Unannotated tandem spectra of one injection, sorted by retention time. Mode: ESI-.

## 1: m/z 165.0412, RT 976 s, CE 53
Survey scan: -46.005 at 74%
[52.3096, 63]
[57.1253, 56]
[61.5143, 65]
[76.2932, 77]
[91.9927, 100]
[96.9615, 83]
[120.3775, 70]

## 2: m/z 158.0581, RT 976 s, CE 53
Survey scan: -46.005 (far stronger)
[61.9884, 100]
[80.9370, 23]
[91.9906, 90]
[112.0530, 69]
[141.1167, 23]

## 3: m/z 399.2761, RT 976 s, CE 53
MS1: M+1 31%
[50.9156, 21]
[91.9909, 100]
[92.9217, 29]
[101.9845, 29]

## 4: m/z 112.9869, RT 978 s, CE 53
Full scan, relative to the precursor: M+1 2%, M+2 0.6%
[68.9958, 100]
[112.9870, 4]

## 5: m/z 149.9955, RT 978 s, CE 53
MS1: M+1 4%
[54.4551, 68]
[56.1866, 90]
[58.3394, 91]
[69.8312, 78]
[143.6073, 78]
[146.2785, 87]
[149.9955, 100]

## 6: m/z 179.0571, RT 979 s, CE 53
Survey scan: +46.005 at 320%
[59.0138, 98]
[71.0143, 100]
[84.9916, 69]
[113.9258, 74]
[153.0674, 75]

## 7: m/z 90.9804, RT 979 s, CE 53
[50.3072, 76]
[53.1763, 80]
[67.8404, 83]
[69.5054, 80]
[74.7672, 100]
[78.3967, 90]
[79.7361, 83]
[86.7334, 100]

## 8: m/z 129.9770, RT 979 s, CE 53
[51.0147, 6]
[55.3812, 7]
[61.5624, 7]
[61.9884, 100]
[65.8556, 5]

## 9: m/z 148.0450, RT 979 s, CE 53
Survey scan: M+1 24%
[60.3970, 46]
[72.7582, 53]
[72.9153, 50]
[75.4079, 50]
[91.9903, 100]
[91.9954, 59]

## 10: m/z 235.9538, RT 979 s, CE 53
[54.8932, 8]
[61.9883, 100]
[91.9892, 27]
[91.9944, 17]
[131.8240, 9]

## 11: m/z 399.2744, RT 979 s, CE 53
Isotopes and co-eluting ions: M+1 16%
[53.0286, 38]
[64.0082, 38]
[91.9883, 100]
[91.9944, 61]

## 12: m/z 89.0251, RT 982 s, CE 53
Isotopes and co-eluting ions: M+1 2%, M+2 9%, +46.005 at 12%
[55.0482, 2]
[71.0143, 3]
[87.0099, 3]
[89.0252, 100]

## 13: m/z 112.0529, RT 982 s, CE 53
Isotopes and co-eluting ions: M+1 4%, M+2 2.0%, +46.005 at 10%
[63.0262, 3]
[76.0166, 3]
[91.9896, 4]
[112.0531, 100]

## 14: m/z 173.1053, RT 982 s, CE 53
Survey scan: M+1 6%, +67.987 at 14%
[76.9194, 6]
[91.9904, 11]
[131.0840, 100]
[154.9488, 13]
[173.1062, 8]

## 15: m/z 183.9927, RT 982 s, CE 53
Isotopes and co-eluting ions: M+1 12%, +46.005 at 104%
[68.9959, 100]
[69.9994, 41]
[85.9337, 9]
[88.8679, 9]
[113.9901, 22]
[132.8752, 10]

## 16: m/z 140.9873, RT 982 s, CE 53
[60.0786, 93]
[67.0288, 91]
[89.1136, 90]
[91.9930, 100]

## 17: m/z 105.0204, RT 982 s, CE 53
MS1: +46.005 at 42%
[51.7815, 12]
[51.8410, 12]
[59.0138, 100]
[76.6894, 15]
[78.3121, 15]

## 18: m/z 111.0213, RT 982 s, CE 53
[67.3228, 44]
[72.6955, 44]
[78.9595, 64]
[91.9917, 100]
[111.0214, 84]

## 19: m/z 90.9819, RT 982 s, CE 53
[60.0069, 75]
[63.0135, 80]
[71.4967, 100]

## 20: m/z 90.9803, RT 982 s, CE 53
[50.9204, 78]
[76.7604, 100]

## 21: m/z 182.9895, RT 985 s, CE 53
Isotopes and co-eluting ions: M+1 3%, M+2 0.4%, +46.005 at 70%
[68.9959, 100]
[112.9871, 25]

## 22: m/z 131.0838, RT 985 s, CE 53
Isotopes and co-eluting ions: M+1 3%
[52.9074, 58]
[83.9112, 79]
[91.9930, 100]
[131.0842, 83]

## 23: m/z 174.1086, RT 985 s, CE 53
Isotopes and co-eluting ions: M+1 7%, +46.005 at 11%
[61.9856, 16]
[61.9885, 59]
[75.1057, 16]
[91.9935, 26]
[121.0167, 20]
[131.0840, 37]
[132.0877, 100]
[168.1240, 17]

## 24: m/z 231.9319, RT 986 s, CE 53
[52.9489, 80]
[91.9919, 88]
[99.9269, 100]
[124.1464, 76]

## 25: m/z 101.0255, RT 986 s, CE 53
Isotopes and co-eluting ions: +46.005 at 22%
[50.3957, 69]
[50.8933, 68]
[50.9342, 62]
[58.2446, 75]
[76.3543, 100]

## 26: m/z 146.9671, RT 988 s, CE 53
[54.9615, 8]
[61.9883, 100]
[62.0328, 8]
[91.9897, 12]
[94.9344, 8]

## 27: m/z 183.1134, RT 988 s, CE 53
[68.9958, 100]
[112.9871, 26]
[138.0949, 3]

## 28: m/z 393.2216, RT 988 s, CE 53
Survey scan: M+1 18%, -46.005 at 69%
[91.9913, 45]
[131.0842, 100]
[173.1061, 28]
[178.9841, 8]
[192.1534, 9]
[250.9977, 9]
[349.8109, 9]

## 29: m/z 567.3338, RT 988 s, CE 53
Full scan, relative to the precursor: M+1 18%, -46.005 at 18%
[91.9892, 13]
[91.9944, 10]
[131.0842, 100]
[173.1057, 24]
[214.9127, 6]
[287.9901, 7]
[315.1292, 6]
[407.2806, 8]
[521.3269, 14]

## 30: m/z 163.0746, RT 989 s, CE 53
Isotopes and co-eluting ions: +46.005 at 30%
[62.9522, 57]
[67.8993, 48]
[83.0105, 63]
[100.0572, 100]
[138.1441, 56]

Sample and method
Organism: Mus musculus
Acquired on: Thermo Q Exactive Orbitrap
Material: duodenum intestinal content
This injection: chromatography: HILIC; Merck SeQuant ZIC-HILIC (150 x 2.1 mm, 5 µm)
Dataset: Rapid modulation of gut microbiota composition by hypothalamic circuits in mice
